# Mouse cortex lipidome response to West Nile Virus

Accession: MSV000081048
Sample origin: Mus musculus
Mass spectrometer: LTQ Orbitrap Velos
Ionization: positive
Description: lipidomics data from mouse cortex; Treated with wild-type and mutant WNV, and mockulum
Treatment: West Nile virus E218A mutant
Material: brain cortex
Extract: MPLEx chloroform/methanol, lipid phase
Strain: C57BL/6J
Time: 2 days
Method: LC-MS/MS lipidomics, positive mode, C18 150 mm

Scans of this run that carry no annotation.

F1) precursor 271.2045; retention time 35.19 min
# m/z, RelativeIntensity
215.1285, 100
159.0844, 43
213.1861, 11
253.2862, 5

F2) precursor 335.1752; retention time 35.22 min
# m/z, RelativeIntensity
279.0844, 100
271.1261, 47
243.1405, 44
277.0875, 20
223.0797, 19
281.1152, 13
213.0835, 13
215.1342, 8
283.2245, 5
231.0971, 5

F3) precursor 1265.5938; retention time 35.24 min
# m/z, RelativeIntensity
644.4268, 100
645.3123, 70
643.3297, 66

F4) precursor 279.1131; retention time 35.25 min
# m/z, RelativeIntensity
223.0725, 100
205.0097, 24
261.2226, 16
216.1772, 10
223.7531, 8
243.1856, 6
227.1094, 4

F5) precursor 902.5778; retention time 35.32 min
# m/z, RelativeIntensity
815.5795, 100
816.4994, 20
618.2524, 15
465.4543, 9
574.3914, 9
490.0922, 8
805.1869, 7
617.4820, 6
575.0592, 5
844.7234, 5

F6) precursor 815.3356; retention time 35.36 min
# m/z, RelativeIntensity
465.0319, 100
717.4296, 70
431.1281, 67
699.6792, 63
745.0056, 61
487.3090, 60
486.0865, 49
756.5101, 48
602.4995, 41
206.0987, 40

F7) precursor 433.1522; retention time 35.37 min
# m/z, RelativeIntensity
377.1088, 100
279.0954, 29
321.0292, 29
245.0285, 12
215.1645, 10
223.0491, 8

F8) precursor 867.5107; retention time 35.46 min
# m/z, RelativeIntensity
849.4886, 100
506.3198, 68
385.2096, 66
481.3315, 48
831.6884, 37
483.4552, 36
850.3833, 33
482.2410, 30
809.7410, 26
507.3015, 25

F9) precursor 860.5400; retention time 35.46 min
# m/z, RelativeIntensity
184.0732, 100
207.9976, 20
185.0770, 12
167.9795, 11
120.9660, 10
576.2315, 7
465.2343, 6
677.4719, 6
125.0000, 5
508.2745, 4

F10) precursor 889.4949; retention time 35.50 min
# m/z, RelativeIntensity
505.2247, 100
871.5377, 20
487.2581, 9
510.2409, 8
509.1781, 5
486.1506, 5

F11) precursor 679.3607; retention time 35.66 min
# m/z, RelativeIntensity
661.5146, 100
662.4504, 63
621.3268, 53
660.7757, 32
593.5785, 19
581.4894, 18
366.2834, 17
620.5255, 17
619.1755, 13
642.5411, 13

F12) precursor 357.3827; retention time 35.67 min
# m/z, RelativeIntensity
245.1780, 100
340.3105, 40
115.0495, 29
339.2538, 25
227.1618, 17
312.2434, 13
132.9793, 12
113.0407, 10
269.2098, 9
225.0942, 7

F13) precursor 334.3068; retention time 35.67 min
# m/z, RelativeIntensity
316.2335, 100
317.3372, 77
169.0937, 44
143.0122, 35
178.1377, 33
183.1952, 32
246.0937, 26
153.1695, 25
271.1245, 25
291.2364, 25

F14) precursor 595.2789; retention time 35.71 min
# m/z, RelativeIntensity
578.1455, 100
239.1475, 32
321.9276, 27
539.0977, 21
576.5250, 8

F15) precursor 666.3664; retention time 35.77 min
# m/z, RelativeIntensity
621.3101, 100
509.1851, 41
565.2468, 13
335.1765, 10
279.1143, 10
453.1221, 8
271.2053, 7
433.1530, 6
223.0515, 4

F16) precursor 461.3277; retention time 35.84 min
# m/z, RelativeIntensity
444.3007, 100
443.3379, 79
322.3022, 32
378.2488, 27
208.0629, 9
360.2969, 9
206.0354, 5
445.2511, 5

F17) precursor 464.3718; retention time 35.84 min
# m/z, RelativeIntensity
381.2558, 100
447.3033, 79
446.3191, 60
323.3132, 45
380.2526, 20
208.0699, 18
363.2455, 16
322.3098, 15
209.0740, 12
171.1381, 11

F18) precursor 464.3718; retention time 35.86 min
# m/z, RelativeIntensity
419.3088, 100
447.3102, 55
446.2811, 48
323.2773, 14
381.2422, 9
363.3044, 5

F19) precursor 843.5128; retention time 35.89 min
# m/z, RelativeIntensity
184.0732, 100
843.5067, 37
671.5061, 12
185.0776, 11
120.9654, 9
385.2749, 8
361.2732, 7
311.2354, 7
512.6508, 6
838.4655, 6

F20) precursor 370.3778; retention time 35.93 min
# m/z, RelativeIntensity
352.2658, 100
353.2169, 36
328.0688, 26
325.2871, 22
328.9651, 18
282.0530, 12
284.9646, 10
227.1313, 10
310.2709, 8
334.3338, 8

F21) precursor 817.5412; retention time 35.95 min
# m/z, RelativeIntensity
632.2781, 100
576.2138, 75
688.2279, 14
799.6531, 13
817.5303, 12
219.1421, 6

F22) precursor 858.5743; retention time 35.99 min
# m/z, RelativeIntensity
207.9977, 100
184.0730, 38
673.5145, 35
120.9659, 18
651.5333, 14
771.4888, 7
110.0209, 5

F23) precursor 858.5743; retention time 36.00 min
# m/z, RelativeIntensity
673.5369, 100
771.5925, 58
651.5981, 17
760.6826, 11
840.6956, 11
207.9522, 10
691.6382, 5
674.2998, 4

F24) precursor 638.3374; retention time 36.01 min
# m/z, RelativeIntensity
582.2459, 100
526.1821, 42
524.0585, 17
393.0857, 14
525.1752, 13
394.0878, 12
164.9574, 11
582.1135, 10
581.2363, 10
337.0242, 10

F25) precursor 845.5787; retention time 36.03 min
# m/z, RelativeIntensity
219.1739, 100
163.1112, 18
662.4857, 14
184.0729, 13
704.4906, 8
721.4982, 8

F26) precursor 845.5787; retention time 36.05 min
# m/z, RelativeIntensity
576.2571, 100
632.3116, 50
786.6047, 50
827.5675, 41
802.5415, 17
219.1196, 17
704.7054, 9
785.5198, 8
721.5771, 7
722.5319, 6

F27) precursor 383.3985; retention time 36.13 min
# m/z, RelativeIntensity
365.3126, 100
341.3150, 17
327.1863, 16
299.2371, 15
295.1756, 15
287.2622, 14
366.0208, 13
247.2926, 12
245.2806, 11
257.2388, 10

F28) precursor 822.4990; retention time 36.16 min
# m/z, RelativeIntensity
604.3489, 100
386.1558, 35

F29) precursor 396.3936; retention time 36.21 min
# m/z, RelativeIntensity
378.1969, 100
368.4197, 62
379.2274, 57
310.8748, 34
376.3465, 33
354.4009, 26
325.2841, 26
320.1524, 22
297.2868, 22
336.1419, 20

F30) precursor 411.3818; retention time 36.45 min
# m/z, RelativeIntensity
393.4659, 100
109.1371, 83
369.1340, 50
126.9988, 45
217.0292, 38
329.1134, 10
351.2214, 8
333.7382, 7
267.2906, 7
376.4157, 7

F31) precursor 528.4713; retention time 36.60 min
# m/z, RelativeIntensity
511.2813, 100
510.3909, 77
483.4425, 58
528.4678, 50
470.3831, 43
465.2284, 30
469.4016, 28
512.3760, 21
468.2084, 18
381.2971, 17

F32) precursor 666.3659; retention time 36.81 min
# m/z, RelativeIntensity
621.3094, 100
509.1846, 42
565.2465, 13
279.1139, 10
335.1762, 10
453.1213, 9
271.2052, 8
433.1528, 7
223.0515, 4

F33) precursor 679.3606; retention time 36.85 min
# m/z, RelativeIntensity
662.4851, 100
661.6820, 62
341.3065, 61
184.2314, 47
477.3463, 46
649.5324, 42
631.4080, 41
623.4084, 31
521.6063, 31
323.2870, 27

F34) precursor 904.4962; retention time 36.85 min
# m/z, RelativeIntensity
207.9979, 100
719.4911, 42
120.9661, 30
209.0018, 12
210.0022, 9
697.5100, 8
110.0211, 7
718.4890, 6

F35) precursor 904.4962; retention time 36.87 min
# m/z, RelativeIntensity
719.4889, 100
817.4597, 45
718.4563, 22
697.5042, 13
806.5105, 11
816.3707, 9
717.4724, 9
207.8812, 6

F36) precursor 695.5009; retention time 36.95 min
# m/z, RelativeIntensity
385.2670, 100
695.4905, 65
223.0709, 52
367.2649, 32
677.2278, 28
239.1976, 27
211.1256, 26
171.1720, 25
145.0278, 24
173.0614, 23

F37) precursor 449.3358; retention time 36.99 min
# m/z, RelativeIntensity
431.5066, 100
185.1163, 22
393.1751, 21
291.0410, 18
377.2115, 18
433.3649, 15
379.3861, 14
390.1862, 13
221.1962, 13
154.9256, 12

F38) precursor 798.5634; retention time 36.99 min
# m/z, RelativeIntensity
615.4954, 100
184.0731, 58
146.9812, 13
739.4854, 8

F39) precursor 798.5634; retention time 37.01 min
# m/z, RelativeIntensity
739.5284, 100
615.4892, 23
780.6796, 16
755.3248, 7
738.8230, 5
481.5266, 4
700.3871, 4

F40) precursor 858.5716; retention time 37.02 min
# m/z, RelativeIntensity
207.9976, 100
673.5154, 38
509.2036, 37
184.0728, 20
120.9659, 18
651.5337, 15
760.4272, 11
531.1843, 9
549.1947, 7
110.0212, 5

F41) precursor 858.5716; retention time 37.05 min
# m/z, RelativeIntensity
673.5494, 100
771.5979, 49
509.1945, 41
760.5162, 32
651.6223, 24
208.0007, 19
799.5156, 11
718.5952, 11
531.2316, 10
691.5660, 7

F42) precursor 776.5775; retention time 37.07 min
# m/z, RelativeIntensity
758.5243, 100
183.9841, 26
518.3169, 14
181.0317, 10
679.7927, 9
421.4868, 8
536.3273, 5
427.1966, 5
433.1002, 4
697.0074, 4

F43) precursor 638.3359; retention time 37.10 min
# m/z, RelativeIntensity
582.2447, 100
432.1789, 42
526.1816, 31
431.1763, 18
581.2383, 14
525.1812, 10
393.0826, 10
394.0926, 7
208.0104, 5
552.8428, 4

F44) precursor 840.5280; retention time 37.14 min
# m/z, RelativeIntensity
822.5254, 100
606.4555, 62
699.6233, 35
588.3658, 25
804.5743, 24
681.5833, 24
341.3295, 18
779.6848, 15
465.3942, 15
778.9932, 12

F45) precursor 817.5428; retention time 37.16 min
# m/z, RelativeIntensity
457.3409, 100
481.2312, 97
730.2350, 50
729.4016, 34
719.4585, 32
523.4274, 28
799.7168, 27
758.7369, 27
774.4786, 23
775.5566, 21

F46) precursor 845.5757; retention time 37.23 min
# m/z, RelativeIntensity
219.1737, 100
163.1115, 50
364.1858, 29
662.4804, 24
470.2264, 14
184.0729, 9
346.1739, 9

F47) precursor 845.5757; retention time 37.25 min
# m/z, RelativeIntensity
688.3998, 100
632.3387, 33
526.3010, 12
786.5088, 11
470.1858, 8
219.0378, 8
576.3433, 7
827.5229, 6
744.3297, 5

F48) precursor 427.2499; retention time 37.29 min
# m/z, RelativeIntensity
269.1279, 100
261.0319, 24
329.0701, 23
287.2357, 22
246.9670, 18
128.9452, 14
178.9008, 11
409.2674, 5
110.9791, 4

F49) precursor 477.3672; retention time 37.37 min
# m/z, RelativeIntensity
459.3817, 100
460.3485, 39
432.3184, 28
363.1823, 10
405.4767, 9
255.0039, 8
442.5134, 8
309.1951, 7
458.4371, 6
441.4724, 6

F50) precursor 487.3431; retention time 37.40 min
# m/z, RelativeIntensity
470.2934, 100
469.2846, 85
348.3119, 34
404.2361, 22
471.3197, 16
208.0021, 7
386.2934, 7

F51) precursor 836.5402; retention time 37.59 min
# m/z, RelativeIntensity
651.4990, 100
509.2777, 89
836.5341, 54
749.6844, 26
818.5741, 15
777.4877, 7
496.3054, 7
570.3806, 6
695.5383, 6
738.6724, 5

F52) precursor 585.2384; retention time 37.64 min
# m/z, RelativeIntensity
568.1506, 100
211.1382, 24
339.9671, 17

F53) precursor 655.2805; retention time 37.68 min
# m/z, RelativeIntensity
599.2278, 100
638.0945, 78
636.8655, 30
416.9150, 21
633.8752, 19
619.3816, 18
599.9221, 16
596.5096, 15
543.2527, 15
203.0869, 12

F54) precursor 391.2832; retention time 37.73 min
# m/z, RelativeIntensity
148.9522, 100
279.0458, 76
113.1235, 20
373.1959, 16
261.1700, 16
166.9857, 12

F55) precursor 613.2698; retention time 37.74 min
# m/z, RelativeIntensity
595.3087, 100
599.1321, 52
527.7438, 36
577.6664, 30
338.9010, 29
235.2056, 28
529.6904, 27
332.1202, 16
443.2779, 15
148.9567, 11

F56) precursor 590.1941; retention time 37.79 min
# m/z, RelativeIntensity
573.3525, 100
571.4623, 51
572.3497, 37
527.4695, 13
529.1716, 11
553.5256, 9
504.7582, 9
333.3106, 8
530.5741, 7
545.5095, 7

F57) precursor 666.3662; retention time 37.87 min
# m/z, RelativeIntensity
621.3096, 100
509.1848, 38
565.2469, 15
335.1762, 11
279.1139, 8
271.2053, 7
453.1212, 7
433.1531, 6
223.0514, 4

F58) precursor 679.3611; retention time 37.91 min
# m/z, RelativeIntensity
661.5295, 100
662.4374, 86
593.9284, 45
342.3918, 34
491.4274, 33
504.5831, 27
605.3634, 23
533.4553, 23
268.2639, 22
477.5799, 22

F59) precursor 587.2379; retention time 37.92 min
# m/z, RelativeIntensity
570.2060, 100
569.4233, 33
211.1494, 26
342.0468, 13
212.1678, 6
339.9865, 5

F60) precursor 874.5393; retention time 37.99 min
# m/z, RelativeIntensity
856.4617, 100
689.6158, 62
787.5471, 41
812.4243, 10
769.6155, 8
733.5061, 7
814.5620, 6
370.0069, 6
824.5198, 5
815.6493, 5
